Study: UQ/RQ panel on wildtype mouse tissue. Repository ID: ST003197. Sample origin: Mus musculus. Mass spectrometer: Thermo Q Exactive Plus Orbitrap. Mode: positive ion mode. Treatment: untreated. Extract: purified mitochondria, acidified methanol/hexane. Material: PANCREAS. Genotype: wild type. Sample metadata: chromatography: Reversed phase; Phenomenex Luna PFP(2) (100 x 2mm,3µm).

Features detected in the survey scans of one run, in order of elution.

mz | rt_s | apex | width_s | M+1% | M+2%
781.440 | 659 | 5.0e4 | 8 | 74 | 40
805.455 | 659 | 2.2e4 | 8 | - | -
824.448 | 660 | 4.8e4 | 17 | - | -
846.454 | 660 | 4.2e4 | 7 | - | -
890.601 | 660 | 4.0e4 | 3 | - | -
832.598 | 660 | 2.5e4 | 2 | - | -
798.441 | 660 | 4.0e4 | 6 | - | -
806.450 | 660 | 2.9e4 | 5 | - | -
772.443 | 660 | 2.6e4 | 6 | - | -
773.427 | 660 | 2.4e4 | 1 | - | -
780.433 | 660 | 7.5e4 | 7 | - | -
822.441 | 660 | 4.4e4 | 9 | - | -
817.678 | 660 | 4.0e4 | 2 | - | -
915.438 | 660 | 2.9e4 | 3 | - | -
944.484 | 660 | 7.2e4 | 10 | 94 | 42
896.473 | 660 | 4.1e4 | 14 | - | -
825.460 | 660 | 2.7e4 | 5 | - | -
883.510 | 660 | 2.6e4 | 2 | - | -
804.582 | 660 | 2.2e4 | 1 | - | -
882.483 | 660 | 3.3e4 | 14 | - | -
800.441 | 660 | 3.0e4 | 2 | - | -
898.478 | 660 | 2.7e4 | 4 | - | -
796.566 | 660 | 2.5e4 | 2 | - | -
850.478 | 661 | 2.3e4 | 2 | - | -
823.446 | 661 | 3.2e4 | 7 | - | -
809.593 | 661 | 2.4e4 | 3 | - | -
917.463 | 661 | 2.1e4 | 5 | - | -
895.459 | 661 | 4.3e4 | 9 | - | -
864.525 | 661 | 4.0e4 | 9 | - | -
770.514 | 661 | 3.3e4 | 3 | - | -
815.682 | 661 | 5.6e4 | 9 | - | -
891.566 | 661 | 2.9e4 | 2 | - | -
916.436 | 661 | 2.7e4 | 2 | - | -
907.589 | 661 | 3.0e4 | 2 | - | -
800.467 | 661 | 2.6e4 | 12 | - | -
928.609 | 661 | 3.6e4 | 6 | - | -
828.496 | 662 | 2.3e4 | 1 | - | -
847.460 | 662 | 2.9e4 | 7 | - | -
850.474 | 662 | 2.2e4 | 2 | - | -
802.650 | 662 | 2.8e4 | 2 | - | -
732.549 | 662 | 2.5e4 | 2 | - | -
879.587 | 662 | 2.4e4 | 2 | - | -
834.242 | 662 | 2.4e4 | 2 | - | -
880.506 | 662 | 3.2e4 | 3 | - | -
799.441 | 662 | 2.2e4 | 1 | - | -
865.539 | 662 | 2.6e4 | 2 | - | -
754.555 | 662 | 2.5e4 | 2 | - | -
796.555 | 662 | 2.3e4 | 1 | - | -
846.474 | 663 | 3.0e4 | 3 | - | -
779.545 | 663 | 2.3e4 | 10 | - | -
814.643 | 663 | 7.8e4 | 2 | - | -
832.610 | 663 | 2.5e4 | 2 | - | -
796.565 | 663 | 2.3e4 | 4 | - | -
817.678 | 663 | 3.8e4 | 3 | - | -
933.535 | 663 | 2.2e4 | 16 | - | -
802.643 | 664 | 3.4e4 | 12 | - | -
864.533 | 664 | 2.7e4 | 3 | - | -
898.488 | 664 | 2.4e4 | 13 | - | -
890.613 | 664 | 3.7e4 | 2 | - | -
883.511 | 664 | 2.7e4 | 5 | - | -
931.519 | 664 | 2.4e4 | 2 | - | -
834.489 | 664 | 2.1e4 | 2 | - | -
879.583 | 664 | 2.3e4 | 2 | - | -
780.450 | 664 | 3.5e4 | 3 | - | -
891.588 | 665 | 2.6e4 | 2 | - | -
872.576 | 665 | 3.8e4 | 4 | - | -
832.605 | 665 | 2.4e4 | 1 | - | -
866.478 | 665 | 2.1e4 | 2 | - | -
864.546 | 665 | 2.8e4 | 2 | 73 | -
815.549 | 666 | 2.2e4 | 2 | - | -
928.584 | 666 | 3.3e4 | 2 | - | -
879.569 | 666 | 2.1e4 | 2 | - | -
834.500 | 666 | 2.3e4 | 2 | - | -
771.512 | 666 | 2.7e4 | 8 | - | -
926.541 | 666 | 3.6e4 | 2 | - | -
834.251 | 666 | 2.2e4 | 2 | - | -
886.549 | 666 | 4.4e4 | 3 | - | -
815.704 | 667 | 4.9e4 | 1 | - | -
817.655 | 667 | 3.3e4 | 2 | - | -
816.571 | 667 | 3.4e4 | 1 | - | -
907.589 | 667 | 3.0e4 | 4 | - | -
826.469 | 667 | 3.1e4 | 3 | - | -
846.577 | 667 | 2.4e4 | 2 | - | -
890.628 | 668 | 3.4e4 | 17 | - | -
770.514 | 668 | 3.3e4 | 9 | - | -
731.594 | 668 | 2.3e4 | 9 | - | -
828.508 | 668 | 4.8e4 | 20 | - | -
817.655 | 668 | 3.9e4 | 1 | - | -
815.682 | 668 | 5.4e4 | 6 | - | -
808.468 | 668 | 2.8e4 | 10 | - | -
732.552 | 669 | 2.6e4 | 7 | - | -
864.553 | 669 | 2.5e4 | 4 | - | -
777.551 | 669 | 3.2e4 | 45 | - | -
850.492 | 669 | 3.0e4 | 3 | - | -
882.506 | 669 | 2.2e4 | 2 | - | -
880.616 | 669 | 2.2e4 | 2 | - | -
873.574 | 669 | 3.1e4 | 9 | - | -
772.605 | 669 | 2.2e4 | 2 | - | -
880.478 | 669 | 3.6e4 | 1 | - | -
772.504 | 670 | 4.0e4 | 5 | - | -
